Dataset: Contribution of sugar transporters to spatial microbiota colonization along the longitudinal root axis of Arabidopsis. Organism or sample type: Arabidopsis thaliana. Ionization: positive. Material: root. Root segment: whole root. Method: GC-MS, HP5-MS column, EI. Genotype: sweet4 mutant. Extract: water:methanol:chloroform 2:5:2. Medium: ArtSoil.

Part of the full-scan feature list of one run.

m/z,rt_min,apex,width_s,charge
199.1,17.05,7.7e3,2,-
173.1,17.05,7.7e3,2,-
121.1,17.05,7.3e3,2,-
125.1,17.05,6.8e3,2,-
174.1,17.05,6.5e3,2,-
82.1,17.05,6.4e3,2,-
213.1,17.05,6.3e3,2,1
157.0,17.05,6.3e3,2,-
311.2,17.05,6.2e3,2,1
115.0,17.05,6.2e3,2,-
107.0,17.05,6.2e3,2,-
283.2,17.05,5.8e3,2,1
285.2,17.05,5.7e3,2,-
244.1,17.05,5.6e3,2,-
223.2,17.05,5.4e3,2,-
91.0,17.05,5.1e3,2,-
269.2,17.05,4.7e3,2,-
87.0,17.05,4.4e3,2,-
113.0,17.05,4.2e3,2,-
189.0,17.05,3.5e3,2,-
168.2,17.05,3.4e3,2,-
153.1,17.05,3.2e3,2,-
140.1,17.05,2.9e3,2,-
181.0,17.05,2.9e3,5,-
141.0,17.05,2.8e3,2,-
167.1,17.05,2.8e3,2,-
266.2,17.05,2.5e3,2,-
90.0,17.05,2.4e3,2,-
200.1,17.05,2.0e3,2,-
124.0,17.05,1.9e3,2,-
325.2,17.05,1.9e3,1,-
94.0,17.05,1.8e3,2,-
175.1,17.05,1.7e3,2,-
355.3,17.06,5.9e3,2,-
339.3,17.06,4.0e3,2,-
177.0,17.06,1.7e3,3,-
291.1,17.08,3.2e3,2,-
589.3,17.08,1.9e3,2,-
191.1,17.09,1.1e4,3,1
422.1,17.09,6.7e3,2,1
369.1,17.09,5.5e3,2,-
587.3,17.09,5.1e3,2,1
239.1,17.09,4.1e3,2,-
245.0,17.09,2.3e3,5,-
205.0,17.09,2.3e3,5,-
389.1,17.09,2.1e3,2,1
306.1,17.09,2.0e3,2,-
331.1,17.09,1.8e3,5,-
367.0,17.09,1.7e3,2,-
398.1,17.09,6.9e3,2,1
204.1,17.09,6.0e3,4,-
318.1,17.09,5.5e3,2,1
270.1,17.09,4.7e3,2,-
305.1,17.09,3.7e3,2,-
370.1,17.09,3.2e3,2,-
373.1,17.09,2.7e3,2,1
169.0,17.09,2.7e3,3,-
394.1,17.09,2.6e3,2,-
387.1,17.09,2.4e3,2,-
433.2,17.09,2.4e3,2,-
497.1,17.09,2.4e3,2,1
383.1,17.09,1.9e3,2,1
371.0,17.09,1.5e3,3,1
230.1,17.10,4.3e3,4,-
345.1,17.10,3.7e3,2,-
407.1,17.10,3.3e3,2,1
225.0,17.10,2.7e3,3,-
432.2,17.10,2.3e3,2,-
308.0,17.10,2.2e3,2,-
190.0,17.10,1.8e3,3,-
142.0,17.10,2.3e3,5,-
141.0,17.11,2.5e3,2,-
258.0,17.11,2.2e3,2,-
100.0,17.12,8.1e3,2,-
155.0,17.12,5.2e3,3,-
324.1,17.12,4.3e3,1,-
210.0,17.12,4.2e3,2,-
216.1,17.12,4.0e3,1,-
274.1,17.12,3.8e3,2,-
154.0,17.12,3.3e3,2,-
253.0,17.12,2.8e3,3,-
139.0,17.12,2.7e3,2,-
195.0,17.12,2.5e3,3,-
232.0,17.12,2.3e3,2,-
102.0,17.12,2.1e3,2,-
172.0,17.12,2.1e3,2,-
182.0,17.12,1.9e3,2,-
111.9,17.12,1.8e3,2,-
197.0,17.12,1.8e3,3,-
275.1,17.12,1.7e3,1,-
260.0,17.12,1.6e3,2,-
347.1,17.12,1.5e3,2,-
115.0,17.12,6.0e3,2,-
218.1,17.12,5.6e3,2,-
297.1,17.12,4.6e3,1,-
259.1,17.12,3.9e3,2,-
516.3,17.12,3.6e3,1,1
346.1,17.12,2.8e3,2,-
426.2,17.12,2.8e3,1,-
114.0,17.12,2.7e3,2,-
188.0,17.12,2.7e3,2,-
488.2,17.12,2.7e3,2,-
219.1,17.12,2.0e3,2,-
179.0,17.12,1.9e3,3,-
140.0,17.12,1.9e3,2,-
531.3,17.12,1.8e3,1,1
144.0,17.12,1.7e3,1,-
489.3,17.12,1.6e3,1,1
174.0,17.12,1.5e3,2,-
335.1,17.19,5.8e3,2,1
235.1,17.19,2.6e3,2,1
230.0,17.19,2.6e3,3,-
306.1,17.19,2.0e3,2,-
231.0,17.19,1.7e3,3,-
334.1,17.19,1.3e4,2,-
217.1,17.19,8.7e3,4,-
172.1,17.19,7.3e3,2,-
394.2,17.19,5.1e3,2,-
189.0,17.19,4.6e3,2,-
305.1,17.19,4.3e3,2,-
221.1,17.19,3.0e3,2,-
173.0,17.19,3.0e3,2,-
393.1,17.19,2.9e3,2,-
395.1,17.19,2.8e3,2,1
365.2,17.19,2.6e3,2,-
89.0,17.19,2.4e3,3,-
262.0,17.19,1.8e3,2,-
364.1,17.20,3.2e3,2,-
277.1,17.20,2.2e3,2,-
177.0,17.20,1.6e3,2,-
245.0,17.20,1.7e3,2,-
331.1,17.21,1.7e3,3,-
253.0,17.26,3.4e3,3,-
369.1,17.28,2.1e3,2,-
324.9,17.28,2.0e3,2,-
265.0,17.28,1.8e3,2,-
341.0,17.29,6.8e3,2,1
295.1,17.29,5.6e3,2,1
415.0,17.29,3.3e3,2,1
205.0,17.29,2.3e3,2,-
431.1,17.29,9.1e3,2,1
401.0,17.29,3.4e3,2,1
267.0,17.29,3.3e3,2,1
326.9,17.29,2.8e3,2,-
503.1,17.29,2.1e3,2,1
145.0,17.29,1.6e3,3,-
279.0,17.29,1.4e3,2,-
144.0,17.31,1.7e3,2,-
123.0,17.32,1.8e3,2,-
284.2,17.32,6.3e3,2,1
70.0,17.32,3.3e3,2,-
152.1,17.32,2.4e3,2,-
240.1,17.32,1.5e3,2,1
361.1,17.37,3.5e3,1,1
331.0,17.37,1.5e3,2,-
218.1,17.38,1.4e4,2,1
368.1,17.38,1.9e3,2,1
101.0,17.38,2.4e3,3,-
161.0,17.39,2.1e3,2,1
117.0,17.39,8.0e3,2,-
116.0,17.39,3.8e3,2,-
393.1,17.54,1.5e3,2,-
98.0,17.57,2.6e3,2,-
205.0,17.61,2.9e3,3,-
165.1,17.61,1.8e3,2,-
319.1,17.62,2.9e3,3,-
342.1,17.62,2.5e3,2,-
290.1,17.63,7.7e3,3,1
156.0,17.63,1.5e3,3,-
221.0,17.69,5.4e3,2,1
295.1,17.69,2.7e3,2,1
369.1,17.69,1.9e3,1,1
282.0,17.70,1.6e3,3,-
245.0,17.72,1.5e3,2,-
355.2,17.78,1.8e3,2,-
204.1,17.79,5.0e3,4,-
315.1,17.82,9.8e3,2,1
117.1,17.82,2.5e3,2,-
217.1,17.83,9.4e3,3,-
299.1,17.83,9.9e3,3,1
157.0,17.83,2.2e3,3,-
387.1,17.83,7.1e3,2,1
247.1,17.83,3.1e3,2,1
160.0,17.83,2.2e3,2,-
203.0,17.83,1.5e3,3,-
357.1,17.84,2.6e3,2,-
218.1,17.91,3.2e3,3,-
130.0,17.91,3.0e3,3,-
89.0,17.91,2.1e3,3,-
143.0,17.91,1.8e3,3,-
219.0,17.91,1.5e3,3,-
217.1,17.91,1.1e4,2,-
315.1,17.91,7.9e3,2,1
129.0,17.91,7.6e3,2,-
160.0,17.91,7.3e3,2,-
357.1,17.91,6.6e3,2,1
157.0,17.91,4.5e3,2,-
161.1,17.91,3.8e3,2,-
101.0,17.91,3.5e3,2,-
331.1,17.91,2.6e3,2,-
186.0,17.91,1.9e3,2,-
211.0,17.91,1.9e3,2,-
247.1,17.91,1.0e4,2,1
191.0,17.91,5.6e3,3,-
204.1,17.91,4.1e3,3,-
314.1,17.91,3.5e3,2,-
116.0,17.91,2.9e3,2,-
193.0,17.91,2.1e3,3,-
283.0,17.91,2.0e3,3,1
230.0,17.91,1.9e3,2,-
228.0,17.91,1.5e3,1,-
231.0,17.91,1.5e3,2,-
203.0,17.91,1.5e3,2,-
471.1,17.92,2.9e3,2,1
189.0,17.92,2.0e3,3,-
470.1,17.99,1.7e3,2,1
85.0,18.01,1.6e3,2,-
285.2,18.01,2.8e3,2,1
417.2,18.01,2.1e3,2,1
267.1,18.01,2.0e3,2,-
97.0,18.01,1.8e3,5,-
205.0,18.02,2.4e3,3,-
245.0,18.02,2.2e3,2,-
315.1,18.04,2.3e3,3,-
357.1,18.04,1.5e3,2,1
299.0,18.05,5.2e3,3,1
387.1,18.05,4.7e3,2,1
247.0,18.05,2.0e3,2,1
204.1,18.17,6.2e3,2,-
292.1,18.17,2.1e3,2,-
305.1,18.17,2.1e3,2,-
375.1,18.17,1.5e3,2,1
219.1,18.18,1.9e3,2,-
239.1,18.20,4.9e3,2,1
361.1,18.22,1.6e3,2,1
369.1,18.23,5.1e3,2,1
327.0,18.23,4.8e3,2,1
279.0,18.23,3.1e3,2,-
268.0,18.23,2.2e3,2,-
269.0,18.23,1.8e3,2,-
489.1,18.23,1.6e3,2,1
295.1,18.24,1.3e4,2,1
341.0,18.24,1.3e4,2,1
431.1,18.24,1.2e4,2,1
505.2,18.24,7.0e3,2,1
267.0,18.24,6.9e3,2,-
415.0,18.24,5.8e3,2,1
401.0,18.24,5.4e3,2,1
265.0,18.24,3.9e3,2,-
325.0,18.24,3.7e3,2,-
206.1,18.24,2.7e3,2,-
399.0,18.24,2.5e3,1,1
145.0,18.24,2.4e3,3,-
339.0,18.24,2.0e3,2,-
475.0,18.24,1.6e3,2,1
413.0,18.24,1.6e3,1,1
458.9,18.24,1.5e3,1,1
205.1,18.24,7.4e3,2,-
262.1,18.24,3.0e3,2,-
460.9,18.24,1.7e3,2,-
169.0,18.24,1.6e3,2,-
217.1,18.24,1.2e4,3,1
331.1,18.24,6.5e3,2,1
103.0,18.24,6.4e3,3,-
204.1,18.24,5.1e3,3,-
259.1,18.24,3.2e3,2,-
87.0,18.24,2.3e3,5,-
89.0,18.24,1.5e3,6,-
191.0,18.25,1.2e4,3,1
307.1,18.25,4.1e3,2,1
319.1,18.25,4.1e3,2,1
421.2,18.25,2.8e3,2,1
305.1,18.25,2.8e3,2,-
189.0,18.25,2.3e3,3,-
84.0,18.25,1.7e3,3,-
97.0,18.25,2.0e3,6,-
132.0,18.36,3.4e3,2,-
145.0,18.36,2.2e3,2,-
117.0,18.36,5.1e3,3,-
369.3,18.37,3.2e3,2,1
146.0,18.37,1.7e3,1,-
331.1,18.41,2.0e3,2,-
319.1,18.41,2.1e3,2,-
307.1,18.41,1.9e3,2,1
262.1,18.41,1.5e3,2,-
307.1,18.46,1.5e3,3,-
182.0,18.48,1.9e3,1,-
289.1,18.49,5.0e3,2,1
145.0,18.49,1.7e3,2,-
261.1,18.49,1.7e3,1,-
306.1,18.49,1.9e3,2,-
199.0,18.49,1.6e3,2,1
197.0,18.52,2.5e3,2,-
233.1,18.52,1.9e3,2,-
331.1,18.52,2.1e3,3,-
299.0,18.55,1.1e4,2,1
343.1,18.55,1.9e3,2,-
332.1,18.55,1.7e3,2,-
315.1,18.55,1.4e4,2,1
191.0,18.55,8.8e3,3,-
319.1,18.55,7.0e3,2,-
387.1,18.55,6.0e3,2,1
389.1,18.55,3.9e3,2,1
320.1,18.55,3.5e3,2,1
219.0,18.55,2.2e3,3,-
246.0,18.55,2.1e3,2,-
432.2,18.55,1.6e3,2,-
305.1,18.56,3.0e3,2,-
243.0,18.56,2.4e3,2,-
306.1,18.56,2.1e3,2,-
231.0,18.56,1.5e3,2,-
345.1,18.56,1.5e3,2,-
189.0,18.56,2.4e3,2,-
261.1,18.56,2.1e3,2,-
271.0,18.56,2.0e3,2,1
143.0,18.56,2.0e3,4,-
361.2,18.56,1.1e4,2,1
144.0,18.56,1.6e3,2,-
91.0,18.60,2.6e3,4,-
295.1,18.63,2.7e3,2,1
369.1,18.63,1.5e3,2,-
221.0,18.63,6.0e3,2,1
129.0,18.64,9.3e3,2,-
261.1,18.64,6.6e3,2,1
103.0,18.64,5.7e3,2,-
143.0,18.64,3.3e3,2,-
189.1,18.64,3.3e3,2,-
219.0,18.64,2.7e3,2,-
144.0,18.64,2.5e3,2,-
145.0,18.64,2.5e3,2,-
163.0,18.64,2.1e3,2,-
192.0,18.64,1.9e3,2,-
291.1,18.64,1.8e3,2,-
245.1,18.64,1.7e3,2,-
218.1,18.64,6.1e3,2,-
306.1,18.64,4.5e3,2,-
271.1,18.64,3.9e3,2,1
243.1,18.64,3.9e3,2,1
169.0,18.64,3.8e3,2,-
231.0,18.64,2.7e3,2,-
305.1,18.64,2.3e3,2,-
157.0,18.64,2.2e3,2,-
203.1,18.64,2.1e3,2,-
307.1,18.64,1.9e3,2,-
379.2,18.64,1.8e3,2,1
233.0,18.64,1.7e3,2,-
335.1,18.64,1.5e3,1,1
319.1,18.65,2.7e3,2,-
205.0,18.77,3.3e3,2,-
360.1,18.77,2.8e3,2,-
245.0,18.77,1.7e3,2,-
430.2,18.77,3.1e3,2,1
520.3,18.77,1.8e3,2,1
320.1,18.84,1.5e3,2,1
289.1,18.84,3.8e3,2,1
165.1,18.89,3.9e3,2,-
145.0,18.94,1.5e3,2,-
103.0,18.95,7.7e3,2,-
243.1,18.95,5.9e3,2,1
219.1,18.95,3.0e3,2,-
163.0,18.95,2.2e3,2,-
191.0,18.95,1.0e4,2,1
275.1,18.95,1.0e4,2,1
129.0,18.95,7.6e3,2,-
157.1,18.95,7.3e3,2,-
218.1,18.95,6.4e3,2,-
271.1,18.95,6.0e3,2,1
143.1,18.95,5.9e3,2,-
169.0,18.95,5.5e3,2,1
320.1,18.95,5.4e3,2,1
231.1,18.95,4.9e3,2,-
319.1,18.95,3.8e3,2,-
158.1,18.95,3.7e3,2,-
189.0,18.95,3.5e3,2,-
245.1,18.95,2.9e3,2,-
221.0,18.95,2.8e3,2,1
331.1,18.95,2.7e3,2,-
159.1,18.95,2.4e3,2,-
247.1,18.95,2.1e3,2,-
232.0,18.95,1.9e3,2,-
349.1,18.95,1.9e3,1,-
259.0,18.95,1.6e3,2,-
113.0,18.95,1.5e3,2,-
305.1,18.95,3.2e3,2,-
229.0,18.95,2.0e3,2,-
203.1,18.95,2.0e3,2,-
155.0,18.95,1.8e3,2,-
393.1,18.95,1.6e3,2,-
289.1,18.99,2.0e3,2,1
130.0,19.01,3.4e3,4,-
215.0,19.01,1.5e3,2,-
232.1,19.03,1.6e3,3,-
319.1,19.03,3.0e3,2,-
157.0,19.03,2.9e3,4,-
183.0,19.03,2.2e3,1,-
155.0,19.03,1.8e3,4,-
363.2,19.04,6.3e3,2,1
273.1,19.04,6.1e3,2,1
383.4,19.04,2.4e3,2,-
245.1,19.04,2.3e3,3,-
